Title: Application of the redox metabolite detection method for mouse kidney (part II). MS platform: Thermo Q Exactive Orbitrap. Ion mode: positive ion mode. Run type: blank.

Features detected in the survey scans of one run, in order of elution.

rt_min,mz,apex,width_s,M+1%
2.96,958.875,2.3e4,12,-
2.99,223.096,3.1e4,22,-
2.99,476.198,2.4e4,18,-
2.99,403.916,2.3e4,7,-
3.01,315.253,3.0e4,12,-
3.01,296.243,2.9e4,15,-
3.04,712.644,3.3e4,67,-
3.04,768.706,3.2e4,16,-
3.09,115.112,3.2e4,13,-
3.09,654.566,3.0e4,24,-
3.09,181.122,2.9e4,24,-
3.09,489.360,2.7e4,19,-
3.09,107.967,2.6e4,28,-
3.11,275.258,3.0e4,27,-
3.14,356.221,3.3e4,31,-
3.14,198.001,3.3e4,18,-
3.14,270.315,2.6e4,27,-
3.16,539.163,2.6e4,9,-
3.16,292.284,2.5e4,28,-
3.19,533.387,3.3e4,63,-
3.19,174.112,3.2e4,37,-
3.19,125.107,2.7e4,13,-
3.21,382.876,3.1e4,46,-
3.21,294.263,3.0e4,93,-
3.21,240.180,2.6e4,18,-
3.21,184.920,2.3e4,16,-
3.24,173.153,3.1e4,36,-
3.24,243.206,2.7e4,39,-
3.24,221.074,2.5e4,25,-
3.24,154.123,2.4e4,18,-
3.24,212.184,2.3e4,13,-
3.24,436.304,2.2e4,15,-
3.26,370.432,2.6e4,40,-
3.29,388.342,3.3e4,57,-
3.29,390.321,3.3e4,34,-
3.29,337.143,3.1e4,76,-
3.29,123.080,2.8e4,30,-
3.29,164.128,2.2e4,15,-
3.31,137.046,2.9e4,31,-
3.31,217.154,2.7e4,6,-
3.31,418.352,2.4e4,15,-
3.34,837.772,3.0e4,54,-
3.34,321.913,2.9e4,43,-
3.34,179.126,2.9e4,18,-
3.34,262.165,2.8e4,16,-
3.34,123.964,2.4e4,6,-
3.34,340.882,2.3e4,9,-
3.36,220.182,2.9e4,15,-
3.36,129.139,2.7e4,37,-
3.39,539.163,2.8e4,15,-
3.39,191.128,2.7e4,15,-
3.39,577.413,2.5e4,49,-
3.41,142.086,3.0e4,6,-
3.41,203.143,2.9e4,49,-
3.41,254.211,2.6e4,6,-
3.44,117.066,3.3e4,15,-
3.46,131.085,2.6e4,16,-
3.46,242.211,2.5e4,13,-
3.49,128.070,3.4e4,45,-
3.49,220.177,3.3e4,19,-
3.49,223.096,3.2e4,27,-
3.49,601.523,3.2e4,10,-
3.49,107.070,3.0e4,16,-
3.49,158.165,3.0e4,22,-
3.49,257.222,2.9e4,28,-
3.49,284.331,2.9e4,49,-
3.49,278.903,2.9e4,13,-
3.49,210.112,2.6e4,16,-
3.49,299.054,2.3e4,18,-
3.51,215.164,3.0e4,49,-
3.51,125.107,2.4e4,6,-
3.54,137.096,3.1e4,7,-
3.54,654.566,2.8e4,10,-
3.54,107.967,2.7e4,12,-
3.54,426.210,2.1e4,18,-
3.56,181.122,3.0e4,31,-
3.59,305.268,3.3e4,52,-
3.59,403.916,3.3e4,36,-
3.59,124.039,2.7e4,16,-
3.61,234.134,3.3e4,27,-
3.61,205.137,3.2e4,24,-
3.61,326.378,2.8e4,30,-
3.64,284.149,3.3e4,7,-
3.64,142.086,3.1e4,16,-
3.64,174.112,3.0e4,21,-
3.64,366.874,2.9e4,30,-
3.64,292.284,2.7e4,30,-
3.64,163.112,2.5e4,10,-
3.64,122.060,2.4e4,10,-
3.64,614.482,2.3e4,7,-
3.66,248.185,2.7e4,12,-
3.66,200.128,2.6e4,10,-
3.69,444.308,3.1e4,52,-
3.71,240.195,3.1e4,12,-
3.71,165.091,3.0e4,97,-
3.71,218.138,2.3e4,18,-
3.74,130.050,2.6e4,18,-
3.74,539.163,2.5e4,12,-
3.74,231.123,2.3e4,10,-
3.76,404.236,2.9e4,60,-
3.76,144.102,2.8e4,27,-
3.76,221.074,2.5e4,10,-
3.79,462.296,3.4e4,99,-
3.79,249.206,3.2e4,15,-
3.79,140.082,3.1e4,15,-
3.79,99.055,3.1e4,12,-
3.79,179.126,2.9e4,10,-
3.81,518.900,3.0e4,34,-
3.81,768.706,2.7e4,34,-
3.81,116.070,2.6e4,31,-
3.81,123.080,2.3e4,12,-
3.81,411.179,2.3e4,12,-
3.84,332.005,3.2e4,69,-
3.86,520.485,3.0e4,13,-
3.86,322.258,2.9e4,79,-
3.86,198.001,2.9e4,12,-
3.86,111.117,2.6e4,18,-
3.86,184.920,2.6e4,28,-
3.86,338.884,2.6e4,9,-
3.89,239.128,3.3e4,114,-
3.89,220.177,3.3e4,22,-
3.89,106.086,2.6e4,21,-
3.89,202.144,2.3e4,19,-
3.89,278.903,2.3e4,10,-
3.91,865.802,2.9e4,16,-
3.94,284.149,3.0e4,18,-
3.94,792.706,2.5e4,13,-
3.96,436.304,2.9e4,22,-
3.96,290.268,2.8e4,33,-
4.01,160.181,3.3e4,18,-
4.01,315.253,3.2e4,45,-
4.01,141.138,3.0e4,9,-
4.01,140.959,2.6e4,10,-
4.04,189.148,3.2e4,45,-
4.04,238.099,3.0e4,28,-
4.04,254.211,2.3e4,12,-
4.06,327.253,3.2e4,97,-
4.06,837.772,3.2e4,19,-
4.06,193.159,2.9e4,12,-
4.06,250.891,2.9e4,33,-
4.06,208.169,2.7e4,36,-
4.06,164.128,2.3e4,18,-
4.11,407.887,2.2e4,12,-
4.14,853.802,3.1e4,97,-
4.14,283.165,3.1e4,36,-
4.14,189.123,3.0e4,33,-
4.14,834.752,2.8e4,49,-
4.14,346.310,2.3e4,12,-
4.16,163.112,3.1e4,10,-
4.19,400.254,3.3e4,229,-
4.21,251.046,2.6e4,18,-
4.21,228.102,2.6e4,13,-
4.21,231.124,2.4e4,12,-
4.24,247.226,3.1e4,79,-
4.24,489.360,3.1e4,34,-
4.24,292.284,2.9e4,18,-
4.26,160.181,3.2e4,31,-
4.26,275.258,3.1e4,57,-
4.26,223.096,2.6e4,13,-
4.26,278.903,2.2e4,16,-
4.29,243.206,3.3e4,25,-
4.29,141.138,3.0e4,10,-
4.29,137.060,2.8e4,15,-
4.31,169.086,2.6e4,7,-
4.31,140.082,2.5e4,18,-
4.34,371.101,3.0e4,24,-
4.34,264.253,2.6e4,10,-
4.34,220.182,2.6e4,16,-
4.34,136.076,2.5e4,18,-
4.36,837.772,3.0e4,15,-
4.36,901.803,2.8e4,16,-
4.36,221.117,2.4e4,16,-
4.39,137.046,3.1e4,15,-
4.39,257.222,3.0e4,63,-
4.41,130.050,2.5e4,21,-
4.44,215.164,3.1e4,15,-
4.44,284.331,3.0e4,34,-
4.44,539.163,2.8e4,22,-
4.44,228.101,2.8e4,16,-
4.44,202.921,2.7e4,10,-
4.44,129.102,2.7e4,18,-
4.44,121.101,2.6e4,10,-
4.44,111.092,2.4e4,12,-
4.46,493.349,3.0e4,28,-
4.46,614.483,2.7e4,15,-
4.49,118.068,3.2e4,96,-
4.49,577.413,2.9e4,19,-
4.49,410.186,2.9e4,22,-
4.49,137.060,2.8e4,24,-
4.49,154.123,2.6e4,6,-
4.51,212.212,3.3e4,21,-
4.51,294.264,3.1e4,15,-
4.54,236.164,3.3e4,13,-
4.54,390.321,3.2e4,55,-
4.54,370.432,2.9e4,24,-
4.54,221.074,2.9e4,18,-
4.54,212.149,2.7e4,34,-
4.54,249.206,2.6e4,37,-
4.54,126.091,2.6e4,15,-
4.54,340.248,2.5e4,13,-
4.54,143.081,2.4e4,28,-
4.56,242.211,3.2e4,55,-
4.56,193.159,3.1e4,39,-
4.56,196.126,3.0e4,10,-
4.56,278.902,2.9e4,10,-
4.56,125.107,2.9e4,34,-
4.56,296.243,2.9e4,16,-
4.56,221.138,2.7e4,16,-
4.59,202.144,3.0e4,97,-
4.59,448.349,2.9e4,13,-
4.59,403.916,2.9e4,31,-
4.59,223.096,2.8e4,22,-
4.59,207.123,2.3e4,10,-
4.61,685.202,3.2e4,132,-
4.61,115.112,3.0e4,40,-
4.61,99.055,3.0e4,33,-
4.61,229.191,2.9e4,15,-
4.61,262.165,2.7e4,6,-
4.61,526.843,2.1e4,18,-
4.64,257.152,3.1e4,15,-
4.64,174.112,2.8e4,18,-
4.64,834.753,2.6e4,9,-
4.69,444.308,2.7e4,28,-
4.69,305.303,2.5e4,13,-
4.71,346.310,2.5e4,33,-
4.74,250.891,2.9e4,9,-
4.74,213.185,2.7e4,13,-
4.74,443.897,2.6e4,10,-
4.74,315.252,2.6e4,16,-
4.74,390.321,2.5e4,7,-
4.76,326.378,2.9e4,12,-
4.76,654.565,2.4e4,13,-
4.79,275.258,3.3e4,43,-
4.79,205.137,3.1e4,57,-
4.79,404.236,2.8e4,52,-
4.79,272.258,2.6e4,9,-
4.81,173.153,3.2e4,106,-
4.81,504.861,2.7e4,34,-
4.84,189.148,3.4e4,15,-
4.84,154.134,2.7e4,19,-
4.84,712.643,2.6e4,19,-
4.86,203.143,2.9e4,27,-
4.86,262.165,2.5e4,7,-
4.86,144.102,2.4e4,9,-
4.89,160.181,3.0e4,34,-
4.89,864.798,2.8e4,31,-
4.89,493.349,2.8e4,9,-
4.89,448.349,2.8e4,15,-
4.89,489.360,2.4e4,12,-
4.91,344.227,2.5e4,15,-
4.91,208.169,2.3e4,15,-
4.94,191.128,3.2e4,54,-
4.94,417.376,3.1e4,108,-
4.94,181.122,3.1e4,42,-
4.94,476.198,2.8e4,39,-
4.94,520.436,2.8e4,12,-
4.96,174.112,3.0e4,96,-
4.96,116.070,2.9e4,15,-
4.96,408.368,2.5e4,18,-
4.96,796.737,2.3e4,10,-
4.96,91.054,2.3e4,16,-
4.99,142.086,3.0e4,46,-
5.01,220.182,3.0e4,103,-
5.01,444.404,2.9e4,24,-
5.01,214.191,2.9e4,12,-
5.04,169.086,3.1e4,31,-
5.04,272.258,2.7e4,10,-
5.04,184.133,2.7e4,15,-
5.04,614.483,2.6e4,16,-
5.04,294.263,2.6e4,15,-
5.06,238.099,2.9e4,9,-
5.09,165.091,3.2e4,25,-
5.09,158.081,2.7e4,19,-
5.11,254.211,3.3e4,51,-
5.11,759.221,2.7e4,28,-
5.11,210.112,2.5e4,12,-
5.11,231.124,2.4e4,12,-
5.11,154.122,2.4e4,9,-
5.11,170.129,2.1e4,10,-
5.14,123.080,2.9e4,63,-
5.14,340.248,2.7e4,13,-
5.16,252.123,3.2e4,72,-
5.16,235.153,2.4e4,18,-
5.19,520.436,3.3e4,6,-
5.19,242.284,3.1e4,10,-
5.19,221.117,3.0e4,18,-
5.19,221.074,2.9e4,13,-
5.19,533.386,2.8e4,45,-
5.19,340.882,2.7e4,16,-
5.21,262.165,3.2e4,25,-
5.21,539.163,3.1e4,36,-
5.21,157.086,2.9e4,33,-
5.21,187.180,2.7e4,22,-
5.21,316.188,2.6e4,22,-
5.21,212.212,2.6e4,19,-
5.23,326.146,2.3e4,13,-
5.26,125.107,2.3e4,13,-
5.26,476.198,2.3e4,10,-
5.28,435.176,2.5e4,39,-
5.33,526.843,2.9e4,27,-
5.33,448.349,2.6e4,10,-
5.33,229.191,2.1e4,12,-
5.36,928.829,2.8e4,22,-
5.36,294.263,2.7e4,22,-
5.36,224.164,2.5e4,19,-
5.36,115.112,2.2e4,10,-
5.38,518.900,3.1e4,33,-
5.38,130.050,3.0e4,48,-
5.38,390.321,2.8e4,10,-
5.41,403.916,2.9e4,72,-
5.41,195.138,2.8e4,18,-
5.43,407.887,3.3e4,66,-
5.43,550.217,3.2e4,28,-
5.43,318.153,3.1e4,24,-
5.43,121.040,3.1e4,40,-
5.43,200.201,3.0e4,57,-
5.43,91.054,2.9e4,34,-
5.43,284.331,2.8e4,24,-
5.46,112.087,3.0e4,10,-
5.46,316.188,2.9e4,10,-
5.46,243.206,2.8e4,54,-
5.46,131.085,2.8e4,7,-
5.48,235.153,2.2e4,13,-
5.48,306.181,2.0e4,10,-
5.51,154.134,2.5e4,18,-
5.51,154.123,2.2e4,15,-
5.56,260.149,2.8e4,10,-
5.56,122.060,2.7e4,25,-
5.58,170.129,3.1e4,63,-
5.58,360.310,2.7e4,45,-
5.58,316.284,2.6e4,48,-
5.58,476.198,2.4e4,9,-
5.61,242.211,2.2e4,13,-
5.63,268.103,3.1e4,30,-
5.63,256.165,2.9e4,19,-
5.63,254.211,2.8e4,22,-
5.63,449.294,2.6e4,12,-
5.63,130.050,2.4e4,24,-
5.66,221.074,2.5e4,24,-
5.66,204.123,2.2e4,6,-
5.66,174.149,2.1e4,21,-
5.68,193.159,2.9e4,25,-
5.68,99.055,2.8e4,25,-
5.68,428.275,2.7e4,10,-
5.68,376.305,2.2e4,6,-
5.68,221.117,2.2e4,13,-
5.68,253.923,2.1e4,12,-
5.68,141.138,2.1e4,21,-
5.71,404.859,3.0e4,24,-
5.71,184.920,2.9e4,13,-
5.71,262.165,2.7e4,33,-
5.71,125.107,2.5e4,10,-
5.73,191.128,2.6e4,28,-
5.73,144.102,2.6e4,16,-
5.73,211.108,2.5e4,55,-
5.76,137.046,2.8e4,61,-
5.76,216.123,2.4e4,18,-
5.76,196.126,2.4e4,10,-
5.78,316.188,3.2e4,13,-
5.78,480.234,2.9e4,30,-
5.78,212.149,2.9e4,72,-
5.78,154.122,2.5e4,46,-
5.81,331.128,2.6e4,16,-
5.83,147.080,3.4e4,63,-
5.83,198.149,2.8e4,13,-
5.83,121.101,2.3e4,21,-
5.86,337.143,2.7e4,19,-
5.86,231.124,2.2e4,10,-
5.88,405.300,3.1e4,260,-
5.88,240.195,2.8e4,13,-
5.88,116.071,2.7e4,34,-
5.88,82.014,2.7e4,27,-
5.88,208.133,2.3e4,25,-
5.91,417.376,2.6e4,34,-
5.93,236.164,3.3e4,36,-
5.93,364.342,2.7e4,18,-
5.93,213.185,2.3e4,16,-
5.96,107.070,2.7e4,33,-
5.96,289.273,2.5e4,9,-
5.96,249.206,2.3e4,21,-
5.98,539.163,3.2e4,57,-
5.98,290.268,2.6e4,10,-
5.98,449.294,2.5e4,9,-
5.98,241.191,2.5e4,18,-
5.98,253.923,2.4e4,15,-
5.98,556.441,2.0e4,15,-
6.01,526.843,3.0e4,16,-
6.03,221.074,2.5e4,15,-
6.06,117.066,3.0e4,31,-
6.06,399.891,2.8e4,21,-
6.06,99.055,2.8e4,12,-
6.06,254.211,2.6e4,13,-
6.06,123.080,2.4e4,9,-
6.06,101.107,2.3e4,19,-
6.06,205.137,2.0e4,6,-
6.08,344.316,3.0e4,12,-
6.08,158.081,2.9e4,40,-
6.08,520.436,2.4e4,24,-
6.08,214.099,2.1e4,16,-
6.11,242.175,2.3e4,10,-
